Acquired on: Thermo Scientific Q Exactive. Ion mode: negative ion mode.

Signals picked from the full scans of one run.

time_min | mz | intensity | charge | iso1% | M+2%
2.13 | 193.051 | 1.0e6 | 1 | 10 | -
2.13 | 280.622 | 9.3e5 | 2 | 38 | -
2.13 | 203.002 | 4.9e5 | - | - | -
2.13 | 411.348 | 4.0e5 | 1 | 27 | -
2.13 | 169.014 | 3.9e5 | - | - | -
2.13 | 280.613 | 2.7e5 | 2 | 40 | -
2.13 | 278.607 | 1.2e6 | 2 | 30 | -
2.13 | 165.056 | 9.6e5 | - | - | -
2.13 | 255.088 | 8.6e5 | 2 | 26 | -
2.13 | 553.284 | 5.2e5 | 1 | 30 | -
2.14 | 497.168 | 9.0e5 | 1 | 27 | 11
2.14 | 249.078 | 6.8e5 | 2 | 28 | -
2.15 | 179.035 | 9.5e5 | - | - | -
2.15 | 239.129 | 6.3e5 | - | - | -
2.15 | 257.213 | 3.9e5 | - | - | -
2.15 | 241.574 | 3.9e5 | 2 | 19 | -
2.15 | 300.620 | 3.5e5 | 2 | 26 | -
2.15 | 207.012 | 2.3e5 | - | - | -
2.17 | 474.302 | 3.0e5 | - | - | -
2.18 | 450.302 | 5.0e5 | 1 | 44 | -
2.18 | 234.065 | 2.9e5 | - | - | -
2.18 | 172.025 | 2.8e5 | - | - | -
2.19 | 369.301 | 9.3e5 | - | - | -
2.19 | 465.431 | 3.3e5 | - | - | -
2.19 | 163.487 | 3.1e5 | - | - | -
2.19 | 106.041 | 2.6e5 | - | - | -
2.20 | 372.221 | 3.2e5 | - | - | -
2.20 | 185.028 | 2.7e5 | - | - | -
2.21 | 271.228 | 6.5e5 | - | - | -
2.21 | 440.318 | 5.6e5 | - | - | -
2.21 | 793.503 | 4.1e5 | - | - | -
2.21 | 327.038 | 1.1e6 | - | - | -
2.21 | 367.358 | 4.4e5 | 1 | 32 | -
2.21 | 817.503 | 3.9e5 | - | - | -
2.21 | 291.160 | 3.7e5 | - | - | -
2.21 | 414.305 | 3.3e5 | 1 | 36 | -
2.22 | 416.317 | 1.0e6 | - | - | -
2.22 | 428.318 | 5.4e5 | 1 | 44 | -
2.22 | 284.247 | 3.9e5 | - | - | -
2.22 | 455.338 | 3.5e5 | - | - | -
2.22 | 342.237 | 2.6e5 | - | - | -
2.22 | 339.217 | 2.3e5 | - | - | -
2.22 | 367.176 | 2.2e5 | - | - | -
2.22 | 402.301 | 1.6e6 | 1 | 27 | -
2.22 | 181.087 | 7.6e5 | - | - | -
2.22 | 473.165 | 7.3e5 | - | - | -
2.22 | 426.302 | 7.2e5 | - | - | -
2.22 | 409.237 | 4.7e5 | - | - | -
2.22 | 795.518 | 3.2e5 | - | - | -
2.22 | 233.155 | 2.8e5 | - | - | -
2.22 | 411.216 | 2.5e5 | - | - | -
2.22 | 767.487 | 2.4e5 | - | - | -
2.22 | 285.135 | 2.4e5 | - | - | -
2.22 | 794.506 | 2.4e5 | - | - | -
2.22 | 307.120 | 2.1e5 | - | - | -
2.22 | 413.328 | 2.1e5 | - | - | -
2.23 | 359.296 | 1.3e6 | 1 | 31 | -
2.23 | 423.385 | 1.3e6 | 1 | 33 | -
2.23 | 325.217 | 8.3e5 | - | - | -
2.23 | 327.464 | 7.3e5 | 1 | 32 | -
2.23 | 137.024 | 4.7e5 | - | - | -
2.23 | 339.182 | 3.8e5 | - | - | -
2.23 | 437.400 | 3.3e5 | - | - | -
2.23 | 465.395 | 3.0e5 | - | - | -
2.23 | 340.331 | 3.0e5 | - | - | -
2.23 | 409.369 | 2.5e5 | - | - | -
2.23 | 361.151 | 2.3e5 | - | - | -
2.23 | 387.275 | 2.2e5 | - | - | -
2.23 | 257.228 | 2.1e5 | - | - | -
2.23 | 277.145 | 1.0e6 | - | - | -
2.23 | 386.237 | 4.8e5 | - | - | -
2.23 | 353.343 | 4.7e5 | - | - | -
2.23 | 351.327 | 4.6e5 | - | - | -
2.23 | 341.161 | 4.3e5 | - | - | -
2.23 | 400.279 | 2.9e5 | - | - | -
2.23 | 551.431 | 2.6e5 | - | - | -
2.23 | 359.207 | 2.6e5 | - | - | -
2.23 | 283.155 | 2.2e5 | - | - | -
2.23 | 535.437 | 2.1e5 | - | - | -
2.24 | 771.511 | 1.5e6 | 1 | 27 | -
2.24 | 368.317 | 1.5e6 | 1 | 29 | -
2.24 | 327.007 | 1.1e6 | 1 | 28 | -
2.24 | 509.421 | 6.2e5 | 1 | 42 | -
2.24 | 451.379 | 6.1e5 | - | - | -
2.24 | 285.062 | 4.4e5 | - | - | -
2.24 | 361.312 | 3.5e5 | - | - | -
2.24 | 455.301 | 3.0e5 | - | - | -
2.24 | 243.051 | 2.8e5 | - | - | -
2.24 | 379.322 | 2.6e5 | - | - | -
2.24 | 453.286 | 2.2e5 | - | - | -
2.24 | 339.327 | 1.1e6 | - | - | -
2.24 | 392.317 | 9.6e5 | - | - | -
2.24 | 394.333 | 8.4e5 | - | - | -
2.24 | 659.504 | 5.5e5 | - | - | -
2.24 | 243.197 | 5.4e5 | - | - | -
2.24 | 743.488 | 4.1e5 | - | - | -
2.24 | 339.145 | 3.2e5 | - | - | -
2.24 | 378.301 | 3.0e5 | - | - | -
2.24 | 438.367 | 2.6e5 | - | - | -
2.24 | 499.364 | 2.3e5 | - | - | -
2.24 | 553.447 | 2.2e5 | - | - | -
2.25 | 423.221 | 1.2e6 | 1 | 27 | -
2.25 | 382.332 | 7.7e5 | 1 | 41 | -
2.25 | 493.390 | 5.2e5 | - | - | -
2.25 | 459.345 | 4.5e5 | - | - | -
2.25 | 469.343 | 4.0e5 | - | - | -
2.25 | 783.482 | 3.9e5 | - | - | -
2.25 | 323.295 | 3.7e5 | - | - | -
2.25 | 367.249 | 3.4e5 | - | - | -
2.25 | 397.151 | 3.3e5 | - | - | -
2.25 | 324.115 | 3.3e5 | - | - | -
2.25 | 745.501 | 3.2e5 | - | - | -
2.25 | 354.301 | 2.9e5 | - | - | -
2.25 | 78.724 | 2.9e5 | - | - | -
2.25 | 469.281 | 2.7e5 | - | - | -
2.25 | 495.406 | 2.6e5 | - | - | -
2.25 | 537.380 | 2.5e5 | - | - | -
2.25 | 551.468 | 2.4e5 | - | - | -
2.25 | 326.221 | 2.3e5 | - | - | -
2.25 | 363.210 | 1.2e6 | 1 | 29 | 24
2.25 | 382.342 | 1.1e6 | - | - | -
2.25 | 395.353 | 1.1e6 | - | - | -
2.25 | 215.165 | 9.9e5 | - | - | -
2.25 | 229.181 | 8.8e5 | - | - | -
2.25 | 223.098 | 7.9e5 | - | - | -
2.25 | 327.455 | 7.0e5 | 1 | 21 | -
2.25 | 268.092 | 4.1e5 | - | - | -
2.25 | 626.271 | 3.7e5 | - | - | -
2.25 | 427.161 | 3.4e5 | - | - | -
2.25 | 390.249 | 3.0e5 | - | - | -
2.25 | 399.166 | 3.0e5 | - | - | -
2.25 | 342.247 | 2.8e5 | - | - | -
2.25 | 479.374 | 2.6e5 | - | - | -
2.26 | 409.332 | 1.6e6 | 1 | 24 | -
2.26 | 335.296 | 1.2e6 | 1 | 25 | -
2.26 | 169.087 | 1.0e6 | - | - | -
2.26 | 437.364 | 8.4e5 | - | - | -
2.26 | 330.243 | 8.2e5 | - | - | -
2.26 | 338.315 | 6.4e5 | - | - | -
2.26 | 325.311 | 6.3e5 | - | - | -
2.26 | 635.505 | 6.1e5 | 1 | 58 | -
2.26 | 385.236 | 4.8e5 | - | - | -
2.26 | 187.061 | 4.2e5 | - | - | -
2.26 | 785.498 | 4.1e5 | - | - | -
2.26 | 369.192 | 3.9e5 | - | - | -
2.26 | 301.165 | 3.4e5 | - | - | -
2.26 | 319.264 | 2.9e5 | - | - | -
2.26 | 633.489 | 1.7e6 | 1 | 44 | -
2.26 | 399.221 | 1.5e6 | 1 | 30 | -
2.26 | 283.443 | 1.2e6 | - | - | -
2.26 | 281.103 | 9.2e5 | - | - | -
2.26 | 407.316 | 4.8e5 | - | - | -
2.26 | 345.155 | 4.6e5 | - | - | -
2.26 | 615.536 | 4.6e5 | - | - | -
2.26 | 539.396 | 3.7e5 | - | - | -
2.26 | 247.171 | 3.5e5 | - | - | -
2.26 | 411.202 | 3.2e5 | - | - | -
2.26 | 279.089 | 2.8e5 | - | - | -
2.27 | 303.032 | 1.7e6 | 1 | 26 | -
2.27 | 610.493 | 8.7e5 | - | - | -
2.27 | 315.233 | 8.4e5 | - | - | -
2.27 | 367.322 | 6.2e5 | - | - | -
2.27 | 591.536 | 5.9e5 | - | - | -
2.27 | 299.223 | 5.8e5 | - | - | -
2.27 | 194.906 | 5.3e5 | - | - | -
2.27 | 381.229 | 4.0e5 | - | - | -
2.27 | 241.144 | 3.8e5 | - | - | -
2.28 | 605.457 | 8.0e5 | - | - | -
2.28 | 509.385 | 6.0e5 | - | - | -
2.28 | 320.169 | 5.2e5 | - | - | -
2.28 | 481.390 | 4.6e5 | - | - | -
2.28 | 383.135 | 4.2e5 | - | - | -
2.28 | 421.333 | 2.3e5 | - | - | -
2.28 | 613.521 | 1.4e6 | - | - | -
2.28 | 313.093 | 8.8e5 | - | - | -
2.28 | 423.348 | 8.2e5 | - | - | -
2.28 | 469.389 | 6.6e5 | - | - | -
2.28 | 112.972 | 6.4e5 | - | - | -
2.28 | 801.492 | 6.3e5 | - | - | -
2.28 | 515.304 | 6.2e5 | - | - | -
2.28 | 73.250 | 5.7e5 | - | - | -
2.28 | 465.358 | 5.6e5 | - | - | -
2.28 | 96.960 | 5.3e5 | - | - | -
2.28 | 263.130 | 5.1e5 | - | - | -
2.28 | 323.113 | 5.0e5 | - | - | -
2.28 | 144.045 | 4.5e5 | - | - | -
2.28 | 629.457 | 4.4e5 | - | - | -
2.28 | 295.119 | 4.3e5 | - | - | -
2.28 | 415.234 | 3.8e5 | - | - | -
2.28 | 523.400 | 3.8e5 | - | - | -
2.28 | 168.066 | 3.8e5 | - | - | -
2.28 | 121.031 | 3.3e5 | - | - | -
2.29 | 279.379 | 1.5e6 | - | - | -
2.29 | 286.604 | 1.4e6 | 2 | 38 | -
2.29 | 156.996 | 1.1e6 | - | - | -
2.29 | 255.080 | 6.7e5 | - | - | -
2.29 | 322.184 | 6.0e5 | - | - | -
2.29 | 273.062 | 5.6e5 | - | - | -
2.29 | 201.077 | 5.6e5 | - | - | -
2.29 | 455.375 | 5.4e5 | - | - | -
